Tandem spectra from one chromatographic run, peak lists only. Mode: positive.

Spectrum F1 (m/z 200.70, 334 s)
197.06	999
198.06	833
100.08	812
130.06	794
101.08	508
157.07	478
86.10	307
70.06	242
115.09	170
186.05	153
57.93	120
100.99	120
135.94	112
158.11	112
140.05	109
114.09	101
72.08	100
163.96	92

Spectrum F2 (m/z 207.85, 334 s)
136.06	999
86.10	321
95.06	319
206.10	259
149.06	190
100.07	116
107.05	108
130.06	81
119.03	72
79.02	69
68.05	68
140.05	64
137.06	62
186.05	60
162.10	53
132.10	48
207.95	43

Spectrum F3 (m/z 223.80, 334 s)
152.05	999
130.06	993
120.06	760
158.06	521
132.04	399
121.03	343
135.03	299
157.07	278
122.05	258
100.08	215
103.00	128
139.04	125
80.03	123
175.08	114
220.14	112
222.09	96
131.06	94
166.08	80

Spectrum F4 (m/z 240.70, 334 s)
163.98	999
148.96	757
146.06	436
128.05	226
165.98	168
164.98	155
150.96	131
218.03	128
196.06	126
85.97	108
149.96	100
147.06	52
186.04	41

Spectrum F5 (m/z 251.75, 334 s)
170.91	999
218.03	786
172.91	729
196.06	719
136.06	518
119.92	370
168.91	370
134.94	350
155.89	344
234.01	331
174.00	306
100.07	227
72.08	226
153.89	217
186.04	210
120.92	204
129.10	191
108.03	173

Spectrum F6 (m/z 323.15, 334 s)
163.98	999
152.94	712
196.06	691
218.03	488
179.96	453
70.06	336
213.12	302
154.94	275
242.00	272
148.96	233
234.01	224
136.06	212
170.91	202
152.06	182
165.98	174
134.94	158
164.98	157
172.91	154

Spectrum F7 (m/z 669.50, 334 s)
152.05	999
196.06	809
234.01	656
218.04	511
413.08	411
284.09	307
306.07	174
322.05	162
429.06	144
375.18	127
391.11	101
414.08	100
415.08	97
136.06	93
256.00	84
189.12	82
479.14	80
296.04	80

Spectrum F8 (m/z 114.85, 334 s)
82.49	999
81.99	774
62.99	709
74.48	522
74.98	404
73.97	261
84.96	247
102.00	216
102.97	175
90.00	140
82.99	138
57.93	121
78.01	107
85.97	107
70.06	106
107.07	104
61.01	98
86.97	93

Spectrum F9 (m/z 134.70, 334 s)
62.99	999
58.99	867
51.48	807
82.49	679
82.99	656
83.49	636
74.98	509
75.48	427
74.48	352
50.97	324
81.99	299
119.03	270
86.10	260
102.97	181
84.96	164
73.97	157
102.00	141
104.96	138

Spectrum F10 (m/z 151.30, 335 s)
135.03	999
110.03	272
55.03	66
136.03	62
80.02	48

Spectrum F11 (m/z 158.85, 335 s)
79.02	999
64.00	624
100.07	222
61.01	156
119.92	59

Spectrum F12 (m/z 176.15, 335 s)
174.05	999
146.06	651
130.06	589
128.05	208
77.04	142
103.05	111
129.06	81
101.00	68
147.06	64
131.07	55
118.06	43

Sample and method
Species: Brachypodium distachyon
MS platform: TripleTOF 6600
Preparation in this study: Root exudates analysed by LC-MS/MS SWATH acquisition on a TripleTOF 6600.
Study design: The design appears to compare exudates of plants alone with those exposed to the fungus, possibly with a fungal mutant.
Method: LC-MS/MS SWATH, TripleTOF 6600
Material: root exudate
Data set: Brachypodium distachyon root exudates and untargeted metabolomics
